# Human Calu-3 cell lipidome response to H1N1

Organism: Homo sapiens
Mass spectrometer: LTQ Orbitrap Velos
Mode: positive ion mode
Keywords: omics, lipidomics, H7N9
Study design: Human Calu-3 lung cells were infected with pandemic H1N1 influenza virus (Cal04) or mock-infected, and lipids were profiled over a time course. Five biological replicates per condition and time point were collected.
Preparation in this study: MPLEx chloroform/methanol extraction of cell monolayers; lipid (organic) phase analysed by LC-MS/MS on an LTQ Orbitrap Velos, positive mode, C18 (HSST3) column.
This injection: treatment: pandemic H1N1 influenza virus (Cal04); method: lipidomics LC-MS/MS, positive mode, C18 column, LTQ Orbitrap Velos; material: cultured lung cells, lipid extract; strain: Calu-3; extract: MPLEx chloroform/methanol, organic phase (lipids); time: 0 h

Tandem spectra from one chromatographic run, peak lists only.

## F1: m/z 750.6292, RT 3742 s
(184.007, 999),(185.020, 222),(186.094, 51),(390.297, 28),(364.286, 22)

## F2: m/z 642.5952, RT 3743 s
(642.597, 999),(624.596, 587),(625.571, 270),(537.489, 206),(607.675, 149),(369.323, 128),(355.298, 118),(383.327, 103),(565.554, 85),(341.358, 80),(313.246, 57),(583.513, 52),(397.322, 51),(342.380, 49),(523.542, 48),(310.905, 38),(345.295, 35),(596.431, 35),(548.474, 35),(343.289, 32),(582.591, 29),(284.325, 28),(495.473, 28),(586.391, 28),(308.336, 27),(461.350, 27),(584.486, 27),(361.252, 26)

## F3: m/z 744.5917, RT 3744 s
(684.433, 999),(726.626, 924),(474.418, 542),(725.707, 408),(462.410, 280),(735.542, 228),(501.593, 206),(184.091, 201),(713.831, 190),(643.690, 179),(295.217, 156),(502.197, 151),(699.705, 149),(670.387, 149),(723.024, 146),(669.619, 132),(633.544, 113),(222.120, 105),(237.951, 101),(411.394, 92),(361.849, 88),(688.362, 86),(626.612, 84),(278.240, 80),(420.479, 78),(655.821, 78),(521.527, 75),(395.292, 75)

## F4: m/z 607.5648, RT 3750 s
(589.563, 999),(339.264, 434),(551.331, 159),(265.199, 78),(515.593, 62),(266.243, 51),(267.245, 49),(283.190, 35),(533.573, 33)

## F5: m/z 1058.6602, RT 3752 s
(1040.903, 999),(998.807, 504),(1041.901, 321),(1022.732, 316),(425.997, 293),(927.362, 270),(806.676, 220),(1020.491, 215),(999.846, 205),(792.715, 203),(883.038, 202),(1001.129, 195),(873.810, 191),(1040.301, 184),(971.007, 181),(666.522, 171),(582.135, 170),(983.491, 170),(683.804, 162),(997.315, 161),(388.070, 149),(940.608, 146),(902.431, 142),(252.173, 142),(872.487, 141),(829.052, 136),(777.369, 135),(1024.977, 135)

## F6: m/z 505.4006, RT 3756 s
(445.298, 999),(461.414, 885),(503.538, 870),(487.044, 820),(447.427, 809),(469.556, 556),(283.104, 539),(334.191, 505),(347.426, 400),(443.277, 331),(341.397, 306),(338.152, 299),(415.507, 291),(303.951, 272),(372.142, 140)

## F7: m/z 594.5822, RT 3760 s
(310.334, 999),(328.203, 345),(362.441, 170),(425.232, 111),(327.360, 111),(576.809, 109),(127.080, 84),(550.320, 77),(268.302, 74),(382.151, 71),(564.263, 66),(466.103, 64),(539.459, 58),(558.551, 56),(248.804, 55),(535.509, 54),(465.134, 52),(538.080, 51),(342.988, 50),(311.029, 45),(502.304, 43),(325.192, 41),(575.614, 40),(368.938, 39),(309.213, 38),(401.029, 38),(341.123, 33),(340.195, 31)

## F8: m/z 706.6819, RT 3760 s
(184.073, 999),(580.362, 208),(454.222, 113),(453.217, 86),(327.078, 51),(579.357, 47),(328.082, 40),(185.076, 21)

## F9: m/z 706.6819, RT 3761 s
(580.394, 999),(706.685, 798),(184.041, 252),(579.392, 249),(565.589, 127),(688.602, 83),(689.598, 78),(454.288, 68),(581.382, 67),(648.736, 35),(601.620, 30),(453.348, 29),(646.566, 27),(630.714, 23)

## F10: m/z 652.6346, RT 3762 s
(297.278, 999),(311.294, 922),(283.264, 95),(325.311, 66),(268.259, 47),(327.172, 44),(531.633, 43),(568.097, 42),(204.884, 40),(103.128, 39),(149.941, 37),(362.916, 36),(428.434, 35),(551.881, 35),(230.798, 32),(132.959, 32),(180.082, 30),(96.970, 29)

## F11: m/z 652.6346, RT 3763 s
(311.306, 999),(297.206, 980),(634.624, 780),(635.514, 525),(325.330, 103),(283.247, 93),(636.449, 92),(368.346, 70),(356.397, 64),(593.457, 59),(341.187, 57),(312.239, 51),(616.541, 51),(594.740, 49),(337.265, 49),(625.539, 48),(617.692, 47),(298.334, 47),(592.509, 45),(564.474, 43),(623.835, 41),(611.711, 39),(322.241, 34),(494.197, 33),(429.158, 32),(632.750, 32),(394.403, 30),(350.286, 30)

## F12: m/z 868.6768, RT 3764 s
(809.669, 999),(850.749, 703),(184.044, 539),(745.485, 444),(464.393, 441),(661.943, 406),(783.737, 347),(668.125, 293),(544.276, 283),(543.389, 276),(305.930, 275),(488.948, 265),(490.386, 252),(859.359, 236),(833.084, 219),(786.626, 203),(462.362, 189),(781.374, 183),(791.186, 177),(808.438, 177),(744.751, 175),(684.348, 174),(633.715, 165),(770.562, 165),(766.377, 163),(494.869, 159),(839.077, 159),(315.921, 148)

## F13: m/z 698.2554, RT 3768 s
(221.084, 999),(225.043, 733),(149.045, 607),(311.294, 544),(312.298, 487),(239.095, 466),(299.062, 413),(295.103, 393),(281.051, 317),(369.122, 162),(167.055, 117),(355.070, 91),(207.032, 68),(313.113, 56),(209.011, 49),(313.301, 49),(227.022, 37),(147.066, 36)

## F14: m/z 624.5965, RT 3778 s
(606.673, 999),(607.515, 760),(297.261, 218),(283.212, 177),(589.542, 129),(339.352, 123),(564.333, 115),(311.385, 106),(566.479, 78),(340.303, 73),(568.312, 64),(505.935, 63),(579.317, 57),(341.374, 52),(353.259, 52),(494.337, 51),(280.201, 51),(285.328, 50),(552.287, 50),(512.438, 47),(451.228, 46),(314.243, 45),(411.203, 42),(369.152, 42),(594.296, 39),(437.191, 35),(549.542, 35),(582.679, 33)

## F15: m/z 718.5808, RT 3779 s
(184.023, 999),(577.513, 192),(700.704, 76),(701.687, 55),(699.864, 28)

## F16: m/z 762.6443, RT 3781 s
(639.677, 999),(184.123, 312),(617.748, 260),(382.078, 177),(664.466, 162),(294.276, 147),(522.747, 107),(643.630, 107),(581.354, 103),(665.564, 101),(609.340, 98),(744.720, 91),(650.289, 80),(745.485, 80),(640.324, 79),(651.509, 78),(567.447, 77),(616.584, 77),(511.417, 72),(731.276, 71),(482.427, 59),(510.245, 56),(720.327, 52),(354.250, 49),(754.472, 48),(595.373, 48),(540.107, 46),(716.911, 44)

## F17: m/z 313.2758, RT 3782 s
(257.255, 999),(83.098, 150),(137.010, 149),(253.128, 125),(185.187, 109),(187.030, 82),(251.117, 82),(295.156, 75),(243.097, 68),(282.973, 66),(240.198, 53),(183.061, 53),(165.049, 53),(166.089, 41),(148.886, 26)

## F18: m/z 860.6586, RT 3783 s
(801.455, 999),(773.614, 490),(842.701, 298),(802.633, 285),(841.909, 214),(578.402, 208),(775.042, 177),(576.595, 177),(817.651, 160),(738.477, 116),(474.483, 113),(320.195, 110),(677.632, 105),(698.731, 97),(675.564, 95),(549.702, 93),(325.279, 90),(183.967, 85),(506.241, 84),(504.283, 83),(605.497, 80),(562.471, 78),(816.298, 75),(825.994, 72),(824.569, 71),(465.364, 63),(408.873, 62),(301.131, 58)

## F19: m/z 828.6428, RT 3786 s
(687.623, 999),(183.987, 303),(810.982, 108),(769.642, 49),(184.967, 36),(186.066, 32),(768.578, 29),(785.758, 28),(771.610, 24)

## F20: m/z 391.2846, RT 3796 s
(294.340, 999),(391.282, 664),(373.342, 576),(331.130, 193),(349.198, 146),(382.187, 144),(333.311, 109),(359.332, 93),(135.065, 90),(148.997, 90),(317.274, 85),(374.276, 80),(166.965, 78),(277.151, 76),(201.251, 70),(267.176, 64),(195.190, 58),(198.971, 56),(261.251, 54),(270.948, 52),(177.096, 50),(295.189, 49),(363.215, 49),(225.117, 47),(293.361, 34),(259.132, 34),(381.107, 32),(299.370, 31)

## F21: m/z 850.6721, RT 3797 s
(807.613, 999),(709.681, 535),(791.698, 401),(184.015, 280),(727.684, 197),(667.561, 99),(687.802, 34),(790.525, 29),(832.842, 29),(763.955, 28),(808.264, 24),(525.397, 23),(792.831, 20)

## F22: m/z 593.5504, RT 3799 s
(253.259, 999),(575.578, 565),(337.372, 542),(341.160, 481),(309.370, 479),(267.250, 438),(576.490, 414),(329.237, 386),(543.527, 326),(281.265, 312),(584.440, 257),(268.182, 242),(535.264, 224),(310.163, 211),(234.046, 188),(453.219, 184),(339.124, 178),(463.371, 173),(239.251, 146),(537.193, 145),(467.368, 144),(327.404, 116),(308.188, 115),(295.262, 114),(498.279, 108),(585.555, 108),(287.178, 99)

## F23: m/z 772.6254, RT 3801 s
(184.069, 999),(713.612, 672),(754.907, 393),(712.575, 247),(744.765, 225),(660.705, 114),(681.879, 112),(649.575, 76),(433.177, 75),(439.282, 71),(540.308, 64),(463.118, 61),(745.502, 59),(487.462, 58),(699.569, 56),(729.454, 54),(494.460, 50),(475.320, 42),(698.816, 39),(728.489, 35),(736.597, 34),(686.871, 27),(350.149, 27),(714.310, 25),(517.570, 21)

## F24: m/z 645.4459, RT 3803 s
(589.405, 999),(627.699, 846),(439.366, 432),(590.374, 276),(383.235, 213),(533.321, 209),(440.337, 177),(401.204, 175),(585.596, 163),(628.687, 163),(637.177, 146),(626.824, 132),(307.160, 121),(587.558, 116),(609.763, 111),(363.390, 108),(345.253, 98),(457.259, 92)

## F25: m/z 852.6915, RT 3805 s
(183.985, 999),(793.750, 973),(711.771, 825),(809.655, 741),(834.896, 312),(810.871, 201),(835.664, 175),(669.750, 173),(794.738, 164),(669.093, 151),(570.506, 148),(729.761, 148),(822.648, 109),(568.251, 105),(701.960, 94),(770.874, 88),(564.497, 81),(659.050, 79),(820.434, 77),(587.904, 74),(395.413, 70),(709.846, 69),(833.984, 67),(671.043, 65),(754.692, 64),(645.927, 63),(492.536, 63),(843.082, 59)

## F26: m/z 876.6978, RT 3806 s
(817.593, 999),(735.761, 937),(833.759, 854),(184.052, 778),(492.520, 425),(753.698, 347),(464.466, 342),(693.672, 246),(818.923, 242),(858.823, 233),(493.463, 215),(490.405, 170),(858.078, 165),(816.460, 161),(867.441, 147),(494.452, 143),(832.321, 131),(639.255, 120),(592.494, 110),(844.766, 106),(620.532, 101),(602.592, 96),(606.869, 83),(652.820, 83),(622.575, 80),(734.724, 78),(860.243, 75),(634.420, 68)

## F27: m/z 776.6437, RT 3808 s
(183.962, 999),(184.946, 241),(186.060, 102),(591.588, 34),(652.680, 26)

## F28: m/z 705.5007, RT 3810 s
(579.359, 999),(705.501, 818),(453.219, 617),(327.078, 223),(184.073, 155)

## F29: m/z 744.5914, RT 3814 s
(184.022, 999),(603.592, 547),(726.698, 128),(684.535, 115),(685.632, 65),(725.754, 61),(504.369, 57),(406.445, 35),(727.680, 32),(474.414, 31),(480.421, 27),(473.378, 26),(378.365, 22),(392.333, 20)

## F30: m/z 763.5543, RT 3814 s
(184.073, 999),(185.077, 229),(186.077, 105),(146.982, 55),(125.000, 45)

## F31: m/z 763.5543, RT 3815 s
(640.706, 999),(618.635, 516),(617.897, 107),(184.161, 102),(688.872, 65),(666.639, 55),(704.935, 45),(748.693, 44),(453.170, 44),(185.127, 42),(706.780, 42),(676.687, 39),(709.580, 34),(719.807, 33),(508.423, 31),(668.297, 29),(648.676, 29),(550.395, 29),(679.319, 29),(445.207, 29),(643.595, 28),(436.972, 27),(450.209, 26),(600.635, 26),(554.411, 25),(328.129, 24),(705.589, 24),(690.218, 24)

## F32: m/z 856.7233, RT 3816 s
(813.597, 999),(797.732, 513),(184.061, 495),(837.970, 422),(798.689, 333),(796.819, 300),(715.688, 266),(733.542, 260),(600.418, 237),(839.684, 236),(769.503, 197),(530.241, 155),(589.242, 146),(814.526, 145),(838.714, 140),(496.485, 139),(794.596, 133),(800.618, 132),(597.851, 113),(799.669, 113),(771.661, 106),(708.910, 101),(670.641, 94),(684.687, 91),(820.897, 86),(571.934, 81),(756.578, 80),(478.268, 72)

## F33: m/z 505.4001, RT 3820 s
(492.598, 999),(447.415, 751),(379.194, 570),(253.114, 541),(269.133, 485),(450.719, 256),(361.916, 230),(267.016, 220),(329.383, 191),(486.971, 180),(315.140, 110),(317.083, 72)

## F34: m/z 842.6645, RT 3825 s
(184.029, 999),(784.795, 875),(719.776, 556),(825.065, 522),(825.921, 450),(725.738, 348),(561.123, 341),(835.081, 326),(185.098, 308),(798.847, 298),(503.466, 289),(560.000, 281),(756.729, 269),(506.308, 222),(534.554, 216),(429.478, 213),(826.635, 212),(485.274, 207),(657.551, 197),(787.644, 192),(629.810, 190),(720.636, 186),(505.166, 181),(807.653, 178),(758.568, 170),(198.036, 151),(806.995, 147),(537.619, 143)

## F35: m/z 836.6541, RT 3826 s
(654.615, 999),(778.607, 411),(146.982, 137),(614.622, 22)

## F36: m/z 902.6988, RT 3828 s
(183.966, 999),(843.714, 493),(884.732, 419),(492.437, 196),(719.650, 165),(761.664, 162),(883.944, 160),(842.603, 155),(493.378, 131),(464.354, 105),(592.425, 101),(859.799, 90),(779.805, 87),(646.399, 84),(866.823, 78),(490.552, 77),(783.642, 74),(494.461, 73),(885.447, 70),(858.609, 68),(759.983, 57),(590.505, 56),(815.593, 54),(876.047, 45),(734.819, 43),(686.712, 39),(870.568, 38),(845.742, 36)

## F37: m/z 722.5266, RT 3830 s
(184.024, 999),(705.573, 817),(185.095, 225),(704.775, 203),(704.109, 188),(186.065, 100),(364.368, 73),(595.410, 68),(706.511, 59),(663.639, 57),(662.662, 55),(638.563, 35),(679.545, 33),(687.433, 28),(359.276, 27),(677.527, 26),(625.576, 26),(661.545, 25),(624.704, 24),(607.599, 23),(581.533, 22),(438.319, 21),(452.371, 21),(309.242, 21),(646.525, 21),(680.624, 21),(594.494, 20)

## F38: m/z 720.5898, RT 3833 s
(184.030, 999),(594.456, 851),(580.424, 658),(595.462, 345),(581.403, 309),(579.492, 202),(184.959, 184),(702.007, 149),(526.353, 130),(593.531, 121),(703.024, 92),(597.637, 84),(467.370, 78),(703.723, 77),(454.268, 63),(690.199, 58),(660.620, 57),(226.078, 53),(482.426, 49),(665.352, 44),(513.589, 43),(289.325, 42),(709.299, 42),(533.560, 42),(395.246, 40),(440.502, 39),(407.373, 38),(609.890, 36)

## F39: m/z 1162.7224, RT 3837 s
(1144.694, 999),(1102.724, 616),(878.658, 553),(1145.461, 451),(1146.073, 351),(1104.896, 310),(1141.152, 276),(642.716, 231),(638.940, 226),(639.550, 200),(698.607, 196),(788.645, 195),(1034.378, 188),(1126.695, 188),(954.055, 188),(879.712, 173),(1119.402, 173),(1118.746, 173),(1088.023, 162),(1003.647, 156),(1074.908, 155),(944.847, 154),(441.753, 153),(874.630, 151),(575.542, 144),(890.733, 143),(510.521, 132),(391.236, 132)

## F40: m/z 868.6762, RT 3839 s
(850.778, 999),(183.998, 823),(809.640, 469),(305.968, 420),(810.922, 406),(464.548, 357),(490.347, 283),(661.680, 280),(859.676, 238),(604.279, 235),(840.821, 229),(781.712, 216),(685.547, 210),(584.448, 208),(744.777, 201),(563.517, 180),(737.513, 178),(405.225, 169),(825.111, 152),(462.158, 149),(742.774, 145),(777.412, 142),(537.733, 137),(565.666, 128),(782.686, 119),(586.298, 113),(489.299, 111),(598.774, 109)

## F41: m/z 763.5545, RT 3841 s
(184.000, 999),(665.497, 255),(578.621, 165),(184.981, 145),(639.713, 136),(745.465, 110),(617.681, 63),(622.731, 60),(185.994, 45),(664.626, 45),(577.752, 34),(746.388, 29),(704.818, 25),(667.306, 23),(702.823, 21),(507.266, 20)

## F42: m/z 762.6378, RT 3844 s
(184.022, 999),(577.565, 175),(185.054, 106),(621.711, 98),(744.766, 56),(663.549, 42),(186.055, 25),(745.724, 21)

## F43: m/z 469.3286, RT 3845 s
(469.332, 999),(439.264, 21),(329.194, 13),(460.526, 10),(374.362, 10),(156.848, 9),(408.978, 9),(430.437, 8),(287.319, 8),(317.106, 7),(167.130, 6),(227.139, 6),(231.165, 5)

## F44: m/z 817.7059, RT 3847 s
(184.011, 999),(184.988, 285),(799.735, 253),(186.044, 61),(741.153, 23)

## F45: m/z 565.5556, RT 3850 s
(309.210, 999),(253.304, 590),(297.249, 449),(291.322, 422),(183.174, 238),(155.118, 197),(169.175, 192),(141.144, 169),(127.064, 135),(547.521, 109),(298.280, 97),(325.195, 59),(548.716, 48)

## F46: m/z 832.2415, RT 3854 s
(355.070, 999),(221.084, 428),(299.061, 406),(281.051, 346),(149.045, 318),(359.028, 253),(285.009, 221),(415.036, 217),(225.043, 185),(239.095, 178),(341.017, 164),(184.073, 97),(344.976, 88),(167.055, 78),(400.984, 74),(429.088, 59),(418.995, 43),(491.239, 28),(147.066, 27),(266.998, 26),(326.967, 24),(373.081, 20)

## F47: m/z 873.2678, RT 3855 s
(814.729, 999),(813.620, 926),(599.618, 302),(688.720, 283),(492.457, 282),(493.357, 229),(464.549, 219),(184.096, 159),(855.850, 118),(829.812, 104),(830.745, 87),(854.750, 84),(565.685, 79),(490.340, 77),(690.595, 77),(790.530, 73),(617.454, 64),(307.994, 60),(597.668, 56),(491.325, 55),(603.735, 55),(709.580, 55),(465.519, 54),(864.485, 54),(816.044, 51),(856.781, 49),(687.905, 49),(749.636, 48)

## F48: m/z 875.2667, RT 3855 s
(815.664, 999),(816.648, 443),(733.694, 282),(831.696, 222),(832.707, 198),(734.750, 138),(492.336, 95),(857.395, 91),(692.643, 62),(601.584, 55),(493.503, 45),(814.992, 43),(184.085, 39),(817.651, 30),(751.757, 28),(752.752, 26),(691.644, 22),(463.082, 21)

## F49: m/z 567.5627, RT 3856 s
(310.321, 999),(311.317, 694),(309.232, 529),(292.348, 526),(254.281, 433),(299.349, 430),(293.363, 373),(255.280, 322),(142.129, 293),(127.171, 273),(549.470, 272),(141.151, 271),(184.214, 262),(298.366, 227),(253.270, 220),(198.246, 195),(169.207, 174),(170.126, 173),(241.243, 171),(139.102, 147),(199.247, 140),(137.067, 117),(297.313, 113),(259.265, 112),(353.684, 102),(151.138, 68),(250.162, 67),(207.195, 66)

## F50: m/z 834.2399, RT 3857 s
(355.070, 999),(149.045, 669),(357.067, 613),(221.084, 592),(356.070, 580),(299.061, 511),(281.051, 491),(239.095, 295),(285.009, 288),(225.043, 251),(359.029, 215),(301.058, 213),(300.062, 192),(417.034, 186),(361.026, 174),(341.017, 173),(415.036, 157),(282.050, 152),(416.037, 149),(167.055, 131),(222.084, 130),(344.975, 114),(360.027, 107),(184.073, 100),(283.045, 87),(402.983, 76),(287.005, 73),(342.017, 73)

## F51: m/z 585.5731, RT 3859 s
(567.423, 999),(568.423, 577),(541.245, 419),(535.491, 213),(497.331, 171),(525.425, 166),(445.500, 164),(315.203, 144),(227.188, 135),(527.191, 129),(394.213, 125),(569.848, 113),(373.379, 108),(467.355, 106),(247.186, 101),(408.235, 87),(369.941, 82),(429.431, 69),(269.260, 68),(163.192, 66),(542.492, 65),(438.952, 63),(312.269, 61)
